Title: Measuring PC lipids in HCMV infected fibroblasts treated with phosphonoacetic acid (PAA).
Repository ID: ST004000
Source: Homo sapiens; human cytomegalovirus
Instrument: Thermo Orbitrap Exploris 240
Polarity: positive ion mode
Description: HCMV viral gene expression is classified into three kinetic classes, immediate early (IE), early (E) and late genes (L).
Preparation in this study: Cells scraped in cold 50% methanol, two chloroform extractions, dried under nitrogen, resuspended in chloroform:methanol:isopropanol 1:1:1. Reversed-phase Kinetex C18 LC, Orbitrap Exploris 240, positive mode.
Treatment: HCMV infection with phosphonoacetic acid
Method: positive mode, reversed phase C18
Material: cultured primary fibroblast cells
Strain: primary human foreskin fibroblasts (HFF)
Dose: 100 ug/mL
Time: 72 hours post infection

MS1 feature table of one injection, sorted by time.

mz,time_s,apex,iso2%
498.2435,876,7.3e4,-
1425.8906,877,1.6e5,-
660.6138,877,1.2e5,-
753.5681,877,1.1e5,-
217.1071,877,8.9e4,-
311.2943,877,6.6e4,-
705.4206,877,6.2e4,-
556.4413,878,7.0e4,-
654.3134,879,1.5e5,-
262.1519,879,7.1e4,-
444.4048,880,1.1e5,-
536.1652,880,9.7e4,-
780.5675,880,7.1e4,-
443.2198,881,1.3e5,-
860.8220,881,1.2e5,-
835.2390,881,9.8e4,-
1462.9004,882,1.5e5,-
624.8468,882,8.5e4,-
1263.1865,883,1.3e5,-
431.3927,883,6.2e4,-
497.3813,884,8.1e4,-
614.4836,884,6.8e4,-
575.1750,884,6.5e4,-
726.5018,885,1.0e5,-
467.3822,885,7.6e4,-
699.2559,887,9.1e4,-
762.2190,887,7.1e4,-
237.1960,888,7.4e4,-
574.4463,888,7.1e4,-
1501.4093,889,1.4e5,-
1499.9117,889,1.3e5,-
512.4153,889,8.2e4,-
210.1852,889,7.3e4,-
705.4205,889,7.1e4,-
1047.0045,890,9.4e4,-
561.1594,890,6.9e4,-
533.4027,890,6.2e4,-
841.7771,893,1.7e5,-
1073.0209,893,1.1e5,-
577.4209,893,1.1e5,-
596.6086,893,9.4e4,-
907.9039,893,8.8e4,-
700.2534,893,6.8e4,-
906.8989,893,6.6e4,-
369.3515,894,4.7e5,-
836.8217,894,4.3e5,23
878.8684,894,2.2e5,29
920.9148,894,2.0e5,-
892.8845,894,1.4e5,-
1538.9189,894,1.3e5,-
610.6244,894,6.1e4,-
1537.4179,895,1.7e5,-
262.1519,895,6.7e4,-
304.2287,896,7.1e4,-
526.1710,896,6.4e4,-
444.4048,897,8.1e4,-
719.4364,897,9.8e4,-
862.8364,897,7.6e4,-
593.5978,898,1.1e5,-
467.4937,898,1.0e5,-
230.2114,898,8.3e4,-
431.2374,899,8.4e4,-
680.7031,899,7.5e4,-
213.2043,899,6.9e4,-
1574.9285,900,1.3e5,-
547.4185,900,7.1e4,-
907.2599,901,9.6e4,-
906.2592,901,9.0e4,-
624.8470,901,7.4e4,-
490.3889,902,1.5e5,-
438.3785,903,8.8e4,-
443.2196,904,1.2e5,-
279.0933,905,2.3e5,-
705.4205,905,1.0e5,-
544.1374,905,8.8e4,-
558.4512,905,8.0e4,-
298.2111,905,7.6e4,-
559.4934,906,1.5e5,-
1611.9334,906,1.1e5,-
215.2199,907,6.1e4,-
226.1590,907,6.0e4,-
1331.2500,908,3.3e5,45
612.1822,908,1.0e5,-
610.6246,908,6.9e4,-
582.8619,909,9.4e4,-
556.4418,909,6.7e4,-
626.2821,910,9.3e4,-
453.4779,910,9.2e4,-
685.4353,910,8.1e4,-
862.6470,910,6.7e4,-
1648.4506,911,8.1e4,-
266.2227,912,7.9e4,-
468.3890,913,8.5e4,-
780.5677,913,6.8e4,-
578.4412,914,6.8e4,-
1686.4574,915,1.6e5,-
699.2557,915,8.7e4,-
948.9469,915,7.5e4,-
547.4181,915,6.3e4,-
311.2945,915,6.1e4,-
864.8535,916,1.9e5,-
906.8994,916,1.6e5,-
1684.9595,916,1.1e5,-
453.3669,916,9.7e4,-
485.4673,916,6.2e4,-
584.4732,918,8.5e4,-
496.4200,918,8.2e4,-
733.4524,918,7.2e4,-
556.4411,918,6.8e4,-
872.6504,920,9.7e4,-
707.4905,921,9.7e4,-
1722.9679,921,8.8e4,-
719.4365,921,7.1e4,-
489.3129,922,1.0e5,-
582.8619,922,6.7e4,-
444.4046,923,8.4e4,-
530.4201,923,7.4e4,-
394.3466,923,6.4e4,-
520.4357,923,1.3e5,-
821.1903,923,9.9e4,-
240.2322,925,1.1e5,-
536.1651,926,8.7e4,-
558.4517,926,8.6e4,-
207.1856,927,8.6e4,-
589.1906,928,6.3e4,-
236.1726,929,8.2e4,-
577.4209,930,1.0e5,-
575.1751,930,9.9e4,-
556.2549,930,7.3e4,-
800.5937,930,6.9e4,-
545.4394,930,6.8e4,-
423.3257,931,1.1e5,-
371.1014,931,9.7e4,-
691.4050,931,6.8e4,-
544.1372,932,9.1e4,-
355.0698,933,1.2e5,-
1399.3130,933,9.0e4,-
467.3827,933,8.4e4,-
313.1433,933,6.4e4,-
699.2555,933,6.3e4,-
778.5536,934,1.1e5,-
262.1519,935,1.1e5,-
467.4936,935,8.7e4,-
582.8622,935,7.3e4,-
498.2441,935,6.0e4,-
210.2046,936,2.9e5,-
507.4233,936,6.0e4,-
762.2190,937,7.6e4,-
547.4549,937,7.5e4,-
596.6087,938,8.7e4,-
536.1650,938,8.1e4,-
712.4860,939,8.6e4,-
445.1198,939,6.2e4,-
625.2358,940,6.8e4,-
482.4047,941,1.1e5,-
778.5897,941,8.8e4,-
213.2042,941,7.0e4,-
473.4391,941,6.5e4,-
305.1569,941,6.1e4,-
610.6245,942,8.7e4,-
512.4154,942,7.8e4,-
425.4463,943,1.3e5,-
422.3265,943,9.0e4,-
680.7027,943,8.1e4,-
533.4028,943,6.8e4,-
700.2540,943,6.5e4,-
687.2015,945,8.5e4,-
556.4417,945,6.8e4,-
907.2603,948,8.9e4,-
762.2180,948,7.7e4,-
210.1853,948,7.5e4,-
536.1651,949,8.2e4,-
238.1026,950,8.7e4,-
558.4515,950,8.3e4,-
626.2820,950,1.1e5,-
468.0051,950,8.7e4,-
209.0808,950,8.3e4,-
564.4254,950,6.5e4,-
578.4414,951,1.1e5,-
311.2943,951,7.4e4,-
226.2165,952,1.8e5,-
306.2903,952,1.2e5,-
592.4569,952,9.1e4,-
526.1713,952,7.2e4,-
262.1519,952,6.1e4,-
304.2287,953,6.5e4,-
520.4356,954,8.3e4,-
497.3811,955,6.7e4,-
561.1588,955,6.4e4,-
576.2969,956,8.0e4,-
691.4053,956,6.3e4,-
439.4621,957,1.2e5,-
906.2593,957,9.2e4,-
230.2114,957,6.6e4,-
700.2535,957,6.6e4,-
821.1908,958,8.2e4,-
496.4198,959,1.0e5,-
468.3889,959,8.4e4,-
438.3785,959,7.7e4,-
498.2435,959,7.3e4,-
